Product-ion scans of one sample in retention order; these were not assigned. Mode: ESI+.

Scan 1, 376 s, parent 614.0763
218.019 (100), 453.028 (35), 224.029 (15), 614.083 (9)

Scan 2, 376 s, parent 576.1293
236.023 (100), 254.034 (91), 327.104 (41), 210.046 (35), 192.035 (35), 397.075 (24), 218.013 (12), 358.037 (7), 175.784 (6), 63.969 (6), 135.995 (6)

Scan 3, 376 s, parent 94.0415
91.055 (100), 94.042 (82), 77.934 (16), 83.079 (13)

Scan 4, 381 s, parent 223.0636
84.960 (100), 89.009 (75), 218.118 (75), 159.962 (67)

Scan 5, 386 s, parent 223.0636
154.189 (100), 72.880 (80), 127.000 (76), 214.067 (70), 69.086 (69), 213.213 (67), 206.097 (65)

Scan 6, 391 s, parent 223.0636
209.012 (100), 60.942 (79), 101.932 (68), 187.221 (66)

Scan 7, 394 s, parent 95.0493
95.049 (100), 77.039 (3)

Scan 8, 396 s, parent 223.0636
167.181 (100), 209.014 (99), 149.025 (97), 65.996 (80), 105.955 (78)

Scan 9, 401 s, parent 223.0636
173.527 (100), 173.518 (44), 79.212 (16), 84.960 (15), 115.403 (15), 51.863 (15), 69.069 (15), 175.409 (14), 77.794 (14), 160.360 (13)

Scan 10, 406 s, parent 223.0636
173.522 (100), 55.554 (12), 108.163 (12), 73.973 (12), 78.500 (11), 53.581 (11), 99.357 (11), 139.652 (11), 62.159 (10), 117.199 (10), 52.301 (10), 111.952 (10), 63.735 (9), 80.249 (9), 105.995 (9)

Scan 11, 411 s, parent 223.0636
173.525 (100), 82.437 (25), 84.960 (23), 58.733 (22), 63.809 (22), 84.818 (20), 79.533 (20), 64.381 (20), 133.607 (20), 58.618 (19), 51.982 (18)

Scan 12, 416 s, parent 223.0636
173.520 (100), 84.963 (18), 92.225 (16), 130.267 (15), 101.522 (15), 209.271 (15), 56.773 (14), 53.323 (14), 124.603 (14), 79.225 (13), 54.868 (13)

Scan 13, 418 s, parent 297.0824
173.523 (100), 283.032 (20), 267.001 (11), 129.095 (7), 178.617 (6), 148.258 (6), 74.351 (6), 132.820 (6), 108.177 (6), 69.750 (5), 93.771 (5), 145.270 (5), 73.605 (5)

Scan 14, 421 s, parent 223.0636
209.013 (100), 213.935 (79), 139.120 (76), 158.846 (74), 120.145 (73)

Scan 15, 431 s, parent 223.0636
173.519 (100), 173.528 (49), 167.325 (14), 117.745 (13), 60.860 (13), 51.679 (13), 201.750 (12), 147.344 (12), 57.294 (11), 86.487 (11)

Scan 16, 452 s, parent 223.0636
85.089 (100), 75.018 (96), 220.985 (94), 114.041 (89), 195.244 (86), 191.000 (81)

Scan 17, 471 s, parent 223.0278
56.982 (100), 91.957 (100), 123.011 (100), 184.175 (93), 114.112 (91), 66.035 (87), 184.053 (84)

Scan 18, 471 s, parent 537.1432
223.028 (100), 241.038 (34), 205.017 (28), 353.070 (9), 371.080 (5), 224.031 (4), 237.044 (4)

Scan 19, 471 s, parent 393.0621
245.010 (100), 263.020 (23), 226.999 (20)

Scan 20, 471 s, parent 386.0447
194.003 (100), 191.987 (52), 175.992 (39), 219.983 (17), 237.992 (15), 223.028 (12), 225.062 (11), 207.052 (9), 220.991 (8), 178.981 (7), 239.002 (6), 207.983 (6)

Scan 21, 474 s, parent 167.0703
84.960 (100), 102.971 (12), 88.991 (4), 87.994 (4)

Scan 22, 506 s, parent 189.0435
173.525 (100), 84.960 (84), 173.516 (20), 102.971 (8), 135.528 (6), 163.516 (6), 104.288 (6), 78.901 (6), 57.573 (6), 68.745 (5), 64.665 (5), 51.384 (5)

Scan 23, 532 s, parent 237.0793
223.065 (100), 91.058 (25), 237.081 (20), 84.961 (19), 199.014 (17), 62.899 (16), 146.044 (15)

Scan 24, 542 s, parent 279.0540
149.024 (100), 219.057 (39), 84.960 (27), 80.948 (10), 158.929 (9), 204.934 (9), 176.940 (8), 232.930 (8), 103.007 (7), 201.047 (7), 186.924 (7), 208.885 (5), 137.913 (5), 183.896 (4), 106.987 (4), 56.964 (4)

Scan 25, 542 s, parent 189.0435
84.960 (100), 87.887 (6), 118.877 (6), 59.942 (6), 127.961 (6)

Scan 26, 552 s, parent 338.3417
279.091 (100), 297.101 (43), 97.102 (7), 293.109 (5), 261.081 (5), 114.081 (4), 67.965 (4)

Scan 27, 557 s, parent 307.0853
279.091 (100), 297.101 (37), 225.081 (7), 217.841 (6), 60.045 (5)

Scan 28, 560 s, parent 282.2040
250.178 (100), 134.097 (31), 211.137 (8), 78.074 (5), 208.066 (5), 62.937 (5), 146.942 (5), 138.873 (5), 227.764 (5), 63.015 (5), 70.062 (5), 125.914 (4)

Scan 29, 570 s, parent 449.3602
449.364 (100), 90.977 (68), 215.969 (60), 326.076 (57), 414.112 (54), 86.002 (50), 71.048 (50), 52.043 (50), 201.159 (49)

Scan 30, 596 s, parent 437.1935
437.198 (100), 303.120 (14), 90.978 (8), 417.873 (2), 65.965 (2), 141.904 (2), 62.924 (2)

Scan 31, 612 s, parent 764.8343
288.922 (100), 220.934 (34), 90.977 (18), 158.965 (5), 305.755 (4)

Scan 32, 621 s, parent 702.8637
226.952 (100), 158.964 (53), 90.977 (36), 116.035 (5), 497.031 (5), 209.921 (4), 115.029 (4), 220.936 (4), 320.317 (4), 182.824 (4), 128.964 (4), 185.184 (4)

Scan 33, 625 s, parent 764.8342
288.922 (100), 220.935 (35), 90.977 (22), 158.965 (6), 226.953 (5)

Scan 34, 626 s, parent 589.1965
589.197 (100), 90.977 (12), 220.936 (4), 288.925 (3), 82.892 (3), 80.948 (3), 52.003 (2), 282.752 (2)

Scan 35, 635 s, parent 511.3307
203.023 (100), 343.179 (89), 185.012 (36), 221.033 (29), 325.168 (18), 90.977 (11), 217.039 (8), 361.190 (8), 220.935 (6), 344.183 (6)

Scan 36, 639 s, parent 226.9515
90.977 (100)

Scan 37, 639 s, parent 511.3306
203.023 (100), 343.179 (84), 185.012 (34), 221.033 (26), 325.169 (24), 90.977 (7), 357.194 (6), 217.038 (6), 361.190 (6), 344.183 (6), 167.002 (5)

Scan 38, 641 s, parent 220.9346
173.523 (100), 90.977 (47), 84.960 (40), 134.746 (7), 91.225 (7), 58.183 (6), 200.699 (6), 63.479 (5), 130.004 (5), 50.607 (5), 129.420 (5), 52.596 (5), 96.525 (5), 86.582 (5)

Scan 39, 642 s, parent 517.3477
449.360 (100), 90.977 (24), 158.965 (15), 309.206 (9), 450.368 (6), 503.901 (5), 108.103 (4)

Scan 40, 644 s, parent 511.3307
203.023 (100), 343.179 (77), 185.012 (33), 221.033 (26), 325.169 (25), 361.190 (10), 217.038 (9), 90.977 (9), 357.195 (7), 344.182 (4)

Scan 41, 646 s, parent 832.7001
360.324 (100), 406.329 (55), 288.922 (47), 90.977 (13), 220.936 (12), 361.329 (6)

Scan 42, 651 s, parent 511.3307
203.023 (100), 343.179 (89), 185.012 (34), 325.168 (29), 221.034 (27), 90.977 (19), 158.965 (5), 220.936 (5), 361.192 (5)

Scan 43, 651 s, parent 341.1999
313.205 (100), 90.978 (29), 295.197 (28), 80.948 (14), 331.217 (11), 66.087 (7), 327.054 (7), 217.950 (7), 249.961 (6)

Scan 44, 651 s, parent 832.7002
288.922 (100), 220.935 (23), 90.978 (14), 516.916 (13), 131.176 (12), 185.210 (11), 731.527 (11), 180.002 (11), 118.908 (11), 129.033 (11), 104.907 (10), 230.230 (9)

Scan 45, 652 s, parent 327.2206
313.205 (100), 295.195 (29), 98.985 (5), 324.915 (5), 60.969 (5), 258.888 (5), 215.020 (5), 83.046 (4), 59.951 (4), 273.317 (4), 184.784 (4)

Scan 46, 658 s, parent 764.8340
288.922 (100), 220.934 (40), 90.977 (29), 158.965 (7), 483.469 (4)

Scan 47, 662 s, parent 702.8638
226.952 (100), 158.964 (56), 90.977 (30), 288.925 (7), 595.717 (6), 220.935 (5), 56.960 (5), 298.173 (5), 301.117 (5), 62.032 (5), 209.852 (4), 128.165 (4), 60.092 (4), 97.980 (4)

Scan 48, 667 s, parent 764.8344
288.922 (100), 220.935 (40), 90.978 (16), 158.965 (9), 639.428 (5), 491.413 (4), 138.020 (4), 753.939 (4)

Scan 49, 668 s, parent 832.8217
288.922 (100), 220.937 (25), 90.977 (8), 158.965 (6), 362.197 (6), 731.837 (6), 786.465 (5), 383.369 (5), 373.442 (5), 257.761 (5), 86.057 (5), 57.972 (4)

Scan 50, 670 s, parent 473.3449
473.345 (100), 90.977 (3), 343.133 (3), 364.941 (2), 465.983 (2), 150.885 (2), 155.856 (2), 185.908 (1), 335.145 (1), 94.959 (1)

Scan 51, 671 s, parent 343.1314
343.134 (100), 82.945 (52), 182.840 (46), 100.956 (44)

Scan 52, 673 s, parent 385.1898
217.039 (100), 235.051 (24), 199.029 (20), 185.013 (15), 231.056 (8), 203.025 (6), 282.965 (5), 314.971 (4), 159.034 (4), 104.926 (4)

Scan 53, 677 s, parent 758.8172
350.893 (100), 288.922 (90), 220.935 (69), 90.977 (48), 418.883 (18), 343.134 (13), 648.467 (12), 230.068 (11), 158.965 (11), 75.038 (10), 98.975 (9), 220.986 (9), 63.973 (9), 161.993 (9), 102.120 (8)

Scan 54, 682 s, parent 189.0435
84.960 (100), 173.527 (59), 173.517 (28), 102.971 (5), 69.243 (5), 60.350 (5), 166.170 (4)

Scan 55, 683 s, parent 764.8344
288.922 (100), 220.935 (40), 90.977 (21), 226.953 (7), 707.635 (6), 383.415 (5), 115.105 (5), 391.276 (5), 728.372 (5), 70.051 (4), 447.085 (4), 383.385 (4), 221.163 (4), 151.900 (4), 92.952 (4)

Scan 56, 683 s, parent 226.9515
90.977 (100)

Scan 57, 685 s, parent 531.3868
531.387 (100), 59.043 (4), 90.977 (1), 195.027 (1), 80.029 (1), 240.746 (1), 470.987 (1), 102.024 (1), 417.275 (1), 59.044 (1), 137.005 (1), 425.951 (1), 111.117 (1), 82.980 (1)

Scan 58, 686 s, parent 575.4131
575.414 (100), 63.934 (4), 90.977 (3), 220.936 (1), 444.483 (1), 443.314 (1), 150.994 (1), 55.894 (1), 115.023 (1), 90.975 (1)

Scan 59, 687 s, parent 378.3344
378.337 (100), 159.983 (31), 188.014 (24), 198.036 (23), 173.998 (22), 170.004 (21), 369.887 (17), 137.050 (14), 76.001 (14), 172.848 (14), 186.157 (13), 141.126 (13), 65.921 (13)

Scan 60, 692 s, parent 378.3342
378.336 (100), 89.060 (30), 159.983 (26), 188.014 (26), 173.998 (20), 184.019 (17), 170.004 (16), 332.296 (15), 127.992 (14), 202.031 (14), 122.936 (14), 239.889 (13), 148.060 (13), 155.989 (12), 218.824 (12), 110.918 (11)

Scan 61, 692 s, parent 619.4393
619.440 (100), 288.923 (4), 220.936 (4), 90.977 (4), 210.766 (2), 180.026 (2), 249.931 (2), 332.981 (2), 74.909 (2), 97.086 (2), 61.007 (2)

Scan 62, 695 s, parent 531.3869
531.387 (100), 225.937 (2), 462.023 (2), 213.152 (2), 99.879 (2), 222.047 (2), 60.092 (2)

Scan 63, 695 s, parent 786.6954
449.361 (100), 90.977 (12), 60.919 (6), 571.134 (5), 309.205 (5), 140.173 (5), 578.261 (5)

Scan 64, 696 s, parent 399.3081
399.308 (100), 339.224 (18), 321.213 (16), 80.948 (5), 313.819 (4), 204.855 (4), 119.120 (4), 71.876 (4), 86.876 (4), 256.301 (4), 93.051 (4), 122.844 (3), 175.934 (3), 66.041 (3), 71.099 (3), 277.289 (3)

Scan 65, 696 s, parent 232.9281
173.525 (100), 84.960 (36), 64.997 (5), 201.530 (5), 59.313 (5), 139.106 (5), 85.801 (4), 72.621 (4), 83.729 (4)

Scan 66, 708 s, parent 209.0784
173.520 (100), 84.960 (42), 173.529 (15), 117.981 (5), 122.164 (4), 70.236 (4), 71.602 (4), 176.674 (4)

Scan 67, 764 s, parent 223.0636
90.974 (100), 62.898 (99), 60.890 (96), 91.058 (95), 88.069 (95), 198.208 (92), 75.901 (90)

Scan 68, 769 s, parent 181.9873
84.960 (100), 90.948 (68), 91.956 (38), 102.948 (11), 119.951 (11), 104.964 (8), 105.972 (7), 162.995 (6), 108.959 (5), 180.008 (5), 175.797 (5), 55.931 (5)

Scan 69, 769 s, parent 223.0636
171.214 (100), 209.012 (89), 54.908 (85), 160.110 (84)

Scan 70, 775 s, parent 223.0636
76.999 (100), 93.925 (95), 91.098 (94), 77.939 (93)

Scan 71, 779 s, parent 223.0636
209.013 (100), 60.966 (73), 75.904 (71), 141.982 (66), 56.973 (56)

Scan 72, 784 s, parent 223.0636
209.013 (100), 131.988 (62), 109.915 (58), 57.911 (56), 86.863 (52)

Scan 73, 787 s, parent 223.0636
209.013 (100), 193.062 (56), 197.842 (50), 133.095 (47), 141.829 (41)

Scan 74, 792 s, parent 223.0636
209.013 (100), 133.047 (99), 72.066 (87), 57.914 (79), 212.887 (78), 102.908 (74), 104.099 (67)

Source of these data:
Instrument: Thermo Fusion
This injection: run type: standard; material: metabolite standards
Data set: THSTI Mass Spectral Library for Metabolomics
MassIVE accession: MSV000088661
